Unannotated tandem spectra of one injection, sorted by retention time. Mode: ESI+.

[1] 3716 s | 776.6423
> 50 % at m/z 184.0387.
15–50 % at m/z 185.0012,652.7188.
4–15 % at m/z 186.0323,733.6572.

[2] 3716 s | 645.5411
> 50 % at m/z 269.2263,287.2366,341.3045,645.5398.
15–50 % at m/z 189.1636,203.1792,259.2417,361.2733.
4–15 % at m/z 95.0851,109.1010,119.0853,121.1010,133.1011,147.1165,161.1324,171.1167,173.1320,175.1480,185.1324,187.1481,199.1481,201.1637,203.1437,245.2260.

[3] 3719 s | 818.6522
> 50 % at m/z 184.0731.
15–50 % at m/z 185.0767.
4–15 % at m/z 186.0775.

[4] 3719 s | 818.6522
> 50 % at m/z 183.9967,633.6337.
15–50 % at m/z 184.9704,434.3624,759.6585.
4–15 % at m/z 185.9968,385.2828,800.7221.

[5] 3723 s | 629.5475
> 50 % at m/z 313.2525,629.5445.
15–50 % at m/z 201.1637,215.1792,295.2418,387.2890.
4–15 % at m/z 95.0852,109.1010,121.1010,123.1166,131.0856,133.1012,135.1167,145.1011,147.1168,159.1167,161.1324,173.1322,175.1481,187.1481,189.1639,203.1793,213.1639,229.1952,262.2527,263.2563,331.2630,389.3047,405.2995,452.9744,611.5370,627.3749.

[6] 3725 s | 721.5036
> 50 % at m/z 183.9938,580.6375.
15–50 % at m/z 703.8074.
4–15 % at m/z 185.0162,227.1963,381.4513,579.6880,597.6528,649.7137,661.6838,663.7164,685.7816,702.8717.

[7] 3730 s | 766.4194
> 50 % at m/z 184.0730.
15–50 % at m/z 120.9659,146.9816,164.0081,668.4736,723.5290.
4–15 % at m/z 121.1010,185.0764,279.2678,294.3149,295.3181,321.3140,322.3455,323.3500,603.5756,625.5594,707.4977.

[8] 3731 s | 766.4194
> 50 % at m/z 707.6182,723.6326.
15–50 % at m/z 184.0851,625.6002,668.6254.
4–15 % at m/z 406.4498,603.7543,641.6476,643.6387,748.7864,749.6696.

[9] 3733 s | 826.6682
> 50 % at m/z 184.0281,685.7466.
4–15 % at m/z 627.6553,683.7357,685.0049.

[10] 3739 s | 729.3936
> 50 % at m/z 710.3658,711.9063.
15–50 % at m/z 300.3761,342.0522,343.1122,353.3807,390.3569,393.4283,415.7613,552.8353,584.6774,712.6582.
4–15 % at m/z 189.1782,251.2913,391.9543,442.3610,551.8005,631.6624,695.0167.

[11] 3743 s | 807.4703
> 50 % at m/z 184.0730,763.5547.
15–50 % at m/z 146.9817,164.0081,264.2680,278.2839,387.2892,388.2929,643.5991,665.5780,764.5601.
4–15 % at m/z 120.9658,145.9976,185.0766,265.2717,279.2868,292.2996,359.2573,623.5026,624.5015,644.6021,666.5860,682.5816,683.5845,719.4514.

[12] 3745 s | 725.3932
> 50 % at m/z 351.3159.
15–50 % at m/z 333.2995,339.9924,708.3677.
4–15 % at m/z 707.6995.

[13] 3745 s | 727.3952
> 50 % at m/z 351.3383,710.3134.
15–50 % at m/z 342.0382,352.3509,708.9911.
4–15 % at m/z 335.4141,340.0101,340.9854,668.5901.

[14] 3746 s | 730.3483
> 50 % at m/z 392.3677,393.3396,713.7217.
15–50 % at m/z 339.4017,364.3804,365.3681,633.7102.
4–15 % at m/z 184.1230,368.4158,475.4898,611.7040,632.6581,671.6613,712.8091,714.7744.

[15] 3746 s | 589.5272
> 50 % at m/z 95.0852,109.1006,123.1164,135.1166,307.2967,503.1505,531.4621.
15–50 % at m/z 93.0470,97.1010,111.1161,113.0933,114.9622,121.1013,134.0737,146.0934,149.1325,199.1845,213.0869,225.2298,242.2112,308.0833,309.0830,334.2537,353.1638,368.2752,372.8617,404.3128,487.9646,571.5438.

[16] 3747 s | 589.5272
> 50 % at m/z 571.5644.
15–50 % at m/z 529.4774,531.4611,572.5150.
4–15 % at m/z 501.3732,523.7249,543.6364,547.6819,553.5684,573.4694,580.5749.

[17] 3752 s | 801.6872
> 50 % at m/z 184.0352.
15–50 % at m/z 660.7104.
4–15 % at m/z 783.7831.

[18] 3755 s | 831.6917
> 50 % at m/z 184.0037.
15–50 % at m/z 788.6471,813.7365.
4–15 % at m/z 669.7510,690.6520.

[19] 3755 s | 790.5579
> 50 % at m/z 183.9786.
15–50 % at m/z 605.5900.
4–15 % at m/z 184.9647,649.6736,666.6483,772.6886.

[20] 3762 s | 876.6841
> 50 % at m/z 876.6888.
15–50 % at m/z 184.0732.

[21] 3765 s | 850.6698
> 50 % at m/z 850.6736.
4–15 % at m/z 184.0734.
≤ 4 % at m/z 185.0772.

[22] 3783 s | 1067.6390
> 50 % at m/z 787.3292,843.3923.
15–50 % at m/z 844.3953,899.4548,955.5175.
4–15 % at m/z 731.2672,788.3329,900.4575,956.5192.

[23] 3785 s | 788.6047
> 50 % at m/z 183.9833.
15–50 % at m/z 647.6902,788.6068.
4–15 % at m/z 603.5699,732.3513.

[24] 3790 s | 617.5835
> 50 % at m/z 617.5902.
15–50 % at m/z 93.0695,95.0851,97.0643,97.1008,109.1009,121.1009,123.1165,135.1167,279.2679,307.2992,335.3303,351.3360.
4–15 % at m/z 107.0853,111.1165,137.1324,149.1326,163.1482,165.1636,250.2529,334.3096,599.5725.
≤ 4 % at m/z 111.0800,125.0961,125.1330,139.1120,147.1180,151.1478,177.1635,191.1785,247.2434,261.2576,264.2691,265.2543,293.2841,310.3093.

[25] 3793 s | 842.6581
> 50 % at m/z 183.9467.
4–15 % at m/z 184.9052,657.6775,782.7852,783.6225,784.7316,787.3621,799.7310,824.7677.

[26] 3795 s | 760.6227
> 50 % at m/z 619.6718.
15–50 % at m/z 184.0457.
4–15 % at m/z 364.3250,365.3064,392.3815,393.3701,394.3629,420.3981,421.3947,422.3924,742.7126.

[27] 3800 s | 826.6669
> 50 % at m/z 184.0349,767.7387.
15–50 % at m/z 685.6874,766.7458.
4–15 % at m/z 627.6497,725.6311.

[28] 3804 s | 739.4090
> 50 % at m/z 365.3774.
15–50 % at m/z 340.0171,347.3990,619.7009,722.2474.
4–15 % at m/z 592.6607,614.6324,618.6556,640.6724,641.6946.

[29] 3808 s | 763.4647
> 50 % at m/z 407.4212.
15–50 % at m/z 183.9984,322.0043,389.4260,621.6863,746.3080.
4–15 % at m/z 578.6896,620.7252,622.6992,643.7130,665.6255,744.9187.

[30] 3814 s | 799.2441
> 50 % at m/z 739.6973.
15–50 % at m/z 184.0126,740.6713.
4–15 % at m/z 591.6282,615.7583,657.6746,658.8115,738.8488,755.5892,756.7214,780.9924,781.8071.

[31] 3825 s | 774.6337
> 50 % at m/z 184.0105.
4–15 % at m/z 633.6766,731.6024,756.7570.

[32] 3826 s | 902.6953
> 50 % at m/z 183.9348.
15–50 % at m/z 761.7105,842.6406,843.7178,884.7367.
4–15 % at m/z 520.4808,592.4800,717.6475,844.9415,883.8425,885.7020.

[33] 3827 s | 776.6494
> 50 % at m/z 183.9531.
4–15 % at m/z 184.8880,392.2880,591.6154,635.6772.

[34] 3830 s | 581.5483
> 50 % at m/z 268.2997.
15–50 % at m/z 269.3028,312.3259,562.5909,563.5944.
4–15 % at m/z 286.3102,313.3293.

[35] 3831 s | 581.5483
> 50 % at m/z 268.3286,562.7244,563.6647.
4–15 % at m/z 269.3217,286.3400,312.3807.

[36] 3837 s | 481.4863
> 50 % at m/z 425.8029,427.3898.
4–15 % at m/z 294.3564,407.4806,408.5005.

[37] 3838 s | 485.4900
> 50 % at m/z 467.4694.
15–50 % at m/z 425.3401,468.5348.
4–15 % at m/z 177.1387,181.2262,195.2487,209.1675,235.2103,253.2635,277.2546,295.2367,313.2917,314.2939,329.2784,331.3659,337.2772,353.3314,359.3030,369.4173,387.4737,397.3281,401.4443,411.2764,413.4090,426.4981,427.4467,429.4235,442.4641,443.4539,449.4853,457.5310,483.5350.

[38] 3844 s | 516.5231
> 50 % at m/z 100.1118,143.0166,429.1854,511.1805,511.3689.
15–50 % at m/z 159.8056,242.9159,289.8961.

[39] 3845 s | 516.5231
> 50 % at m/z 498.4659,499.5091.
15–50 % at m/z 429.3887,500.4755.
4–15 % at m/z 163.1500,252.2563,325.2375,329.1201,330.3012,355.3687,369.2450,371.3777,385.3092,391.3260,404.2322,418.4460,428.3395,455.5450,456.4844,457.3840,458.3959,459.3574,460.4004,465.1888,467.4735,474.4926,480.4156,481.4761,507.9230,508.5906.

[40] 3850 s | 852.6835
> 50 % at m/z 711.7009.
4–15 % at m/z 183.9978,792.6785,793.6575.

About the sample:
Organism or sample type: Homo sapiens
Instrument: LTQ Orbitrap Velos
Treatment: MERS-CoV expressing RFP infection
Method: lipidomics, positive mode
Material: Calu-3 2B4 cells
Time: 7 hours
Dataset: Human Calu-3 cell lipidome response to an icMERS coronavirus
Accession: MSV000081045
